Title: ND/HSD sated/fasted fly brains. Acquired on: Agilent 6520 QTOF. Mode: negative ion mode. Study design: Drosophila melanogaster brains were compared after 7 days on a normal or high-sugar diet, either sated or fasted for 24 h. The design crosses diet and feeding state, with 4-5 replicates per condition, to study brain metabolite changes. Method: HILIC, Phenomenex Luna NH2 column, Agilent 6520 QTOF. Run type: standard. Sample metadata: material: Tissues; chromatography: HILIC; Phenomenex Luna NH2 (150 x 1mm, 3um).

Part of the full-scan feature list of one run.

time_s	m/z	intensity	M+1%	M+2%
281	176.927	1.1e3	-	-
281	307.158	7.3e2	-	-
283	234.923	1.0e3	-	-
283	263.046	5.4e2	-	-
283	325.310	5.1e2	-	-
284	212.073	8.0e2	-	-
284	152.935	6.6e2	-	-
284	337.309	6.0e2	-	-
285	338.894	5.5e2	-	-
286	137.936	5.9e2	-	-
287	253.019	7.6e2	-	-
287	471.119	6.8e2	-	-
287	271.085	6.4e2	-	-
287	205.158	6.1e2	-	-
287	214.911	5.2e2	-	-
288	257.925	7.3e2	-	-
288	605.997	7.3e2	-	-
288	212.912	5.5e2	-	-
289	227.201	7.1e2	-	-
291	177.038	1.1e3	-	-
292	315.125	6.1e2	-	-
292	138.019	5.4e2	-	-
293	1031.977	5.1e2	-	-
294	254.959	8.5e2	-	-
294	212.075	7.3e2	-	-
294	214.915	5.9e2	-	-
295	176.929	1.1e3	-	-
295	261.057	7.4e2	-	-
296	330.977	5.4e2	-	-
297	417.075	5.5e2	-	-
298	310.901	8.3e2	-	-
298	297.278	7.3e2	-	-
300	1030.013	1.0e3	-	-
300	352.853	6.5e2	-	-
300	241.070	6.1e2	-	-
301	691.969	1.2e3	-	-
301	138.942	7.9e2	-	-
301	259.921	6.6e2	-	-
301	807.986	5.6e2	-	-
301	274.880	5.2e2	-	-
302	280.988	7.6e2	-	-
303	337.897	7.1e2	-	-
304	293.174	5.4e2	-	-
305	297.280	7.6e2	-	-
305	381.244	6.7e2	-	-
305	297.149	6.0e2	-	-
305	396.856	5.9e2	-	-
305	150.935	5.9e2	-	-
306	983.995	1.1e3	-	-
306	380.255	1.0e3	-	-
306	254.954	7.6e2	-	-
306	272.882	5.6e2	-	-
308	177.041	1.2e3	-	-
308	365.264	8.4e2	-	-
308	386.817	5.8e2	-	-
308	313.037	5.3e2	-	-
309	254.904	1.1e3	-	-
310	152.035	5.3e2	-	-
311	312.905	8.3e2	-	-
312	135.971	9.3e2	-	-
313	193.055	1.2e3	-	-
313	325.027	5.2e2	-	-
315	333.128	6.0e2	-	-
316	253.093	9.9e2	-	-
317	330.910	7.1e2	-	-
318	252.099	1.3e3	-	-
318	120.036	1.0e3	-	-
318	230.914	6.0e2	-	-
319	129.092	8.7e2	-	-
319	214.911	7.7e2	-	-
320	212.912	7.5e2	-	-
320	380.975	5.6e2	-	-
321	330.976	5.4e2	-	-
322	171.102	1.1e3	-	-
322	152.931	6.3e2	-	-
323	233.923	1.3e3	-	-
323	138.940	1.1e3	-	-
323	254.958	8.9e2	-	-
323	122.966	6.9e2	-	-
323	283.414	6.4e2	-	-
323	425.060	6.1e2	-	-
324	173.078	6.1e2	-	-
324	386.813	5.8e2	-	-
325	310.903	7.9e2	-	-
325	205.158	6.9e2	-	-
325	267.231	5.4e2	-	-
325	279.233	5.3e2	-	-
326	396.861	6.0e2	-	-
326	337.232	5.8e2	-	-
326	330.914	5.2e2	-	-
328	352.860	7.8e2	-	-
328	209.933	5.9e2	-	-
329	958.968	6.7e2	-	-
330	435.083	7.7e2	-	-
331	285.047	8.9e2	-	-
331	214.910	6.7e2	-	-
332	134.972	9.3e2	-	-
332	257.924	7.9e2	-	-
332	209.935	5.4e2	-	-
333	186.975	8.6e2	-	-
333	212.914	6.0e2	-	-
334	261.061	7.4e2	-	-
335	234.921	1.1e3	-	-
335	364.887	5.7e2	-	-
335	396.855	5.5e2	-	-
336	984.002	7.7e2	-	-
336	353.210	5.8e2	-	-
338	287.911	5.7e2	-	-
339	230.985	5.2e2	-	-
340	245.044	9.8e2	-	-
340	134.974	7.9e2	-	-
340	204.911	7.5e2	-	-
340	224.057	7.1e2	-	-
341	352.852	7.5e2	-	-
341	280.985	5.9e2	-	-
342	176.930	9.0e2	-	-
342	212.072	7.5e2	-	-
343	230.987	6.0e2	-	-
343	325.020	5.2e2	-	-
344	177.040	9.8e2	-	-
344	330.916	6.9e2	-	-
344	150.937	6.5e2	-	-
344	272.879	5.9e2	-	-
344	605.998	5.4e2	-	-
345	198.954	6.0e2	-	-
347	338.896	5.1e2	-	-
348	122.968	7.8e2	-	-
349	358.877	8.1e2	-	-
349	254.956	6.8e2	-	-
349	354.852	5.9e2	-	-
349	337.232	5.4e2	-	-
350	335.902	8.1e2	-	-
350	259.920	5.2e2	-	-
351	233.047	1.1e3	-	-
351	134.971	9.3e2	-	-
351	691.968	9.2e2	-	-
352	284.268	7.3e2	-	-
353	234.924	8.6e2	-	-
353	213.184	6.2e2	-	-
353	281.250	5.6e2	-	-
353	293.175	5.4e2	-	-
354	204.915	5.9e2	-	-
356	214.911	8.6e2	-	-
357	297.243	8.2e2	-	-
357	173.078	6.0e2	-	-
358	214.913	7.5e2	-	-
358	281.246	6.5e2	-	-
358	209.933	5.1e2	-	-
359	120.039	1.1e3	-	-
359	177.039	9.2e2	-	-
359	958.973	8.5e2	-	-
359	212.915	7.7e2	-	-
360	261.061	1.2e3	-	-
360	1031.979	9.2e2	-	-
360	310.898	8.4e2	-	-
360	335.905	7.7e2	-	-
360	794.009	5.7e2	-	-
360	185.153	5.2e2	-	-
361	230.985	5.7e2	-	-
362	297.247	7.3e2	-	-
363	119.977	6.0e2	-	-
363	259.919	5.3e2	-	-
364	212.073	9.5e2	-	-
365	242.218	7.2e2	-	-
366	233.926	1.0e3	-	-
366	199.170	1.0e3	-	-
366	235.180	8.7e2	-	-
367	297.242	6.2e2	-	-
368	314.221	1.1e3	-	-
368	304.233	5.6e2	-	-
369	284.271	5.3e2	-	-
370	285.045	1.1e3	-	-
370	199.167	9.7e2	-	-
371	234.920	1.2e3	-	-
371	212.076	9.6e2	-	-
371	209.067	8.7e2	-	-
371	152.934	8.1e2	-	-
372	198.955	6.7e2	-	-
372	138.938	6.6e2	-	-
372	253.019	6.5e2	-	-
374	388.811	7.1e2	-	-
374	214.912	7.0e2	-	-
374	209.936	5.3e2	-	-
375	304.236	6.9e2	-	-
375	310.898	6.5e2	-	-
375	386.818	5.7e2	-	-
376	330.915	5.4e2	-	-
377	214.909	7.6e2	-	-
378	195.034	5.5e2	-	-
378	325.019	5.1e2	-	-
379	138.941	9.4e2	-	-
379	205.160	7.0e2	-	-
381	388.817	6.2e2	-	-
382	807.993	5.8e2	-	-
382	727.994	5.2e2	-	-
383	137.937	5.2e2	-	-
384	152.936	6.6e2	-	-
385	234.923	7.5e2	-	-
385	352.857	5.7e2	-	-
385	396.859	5.5e2	-	-
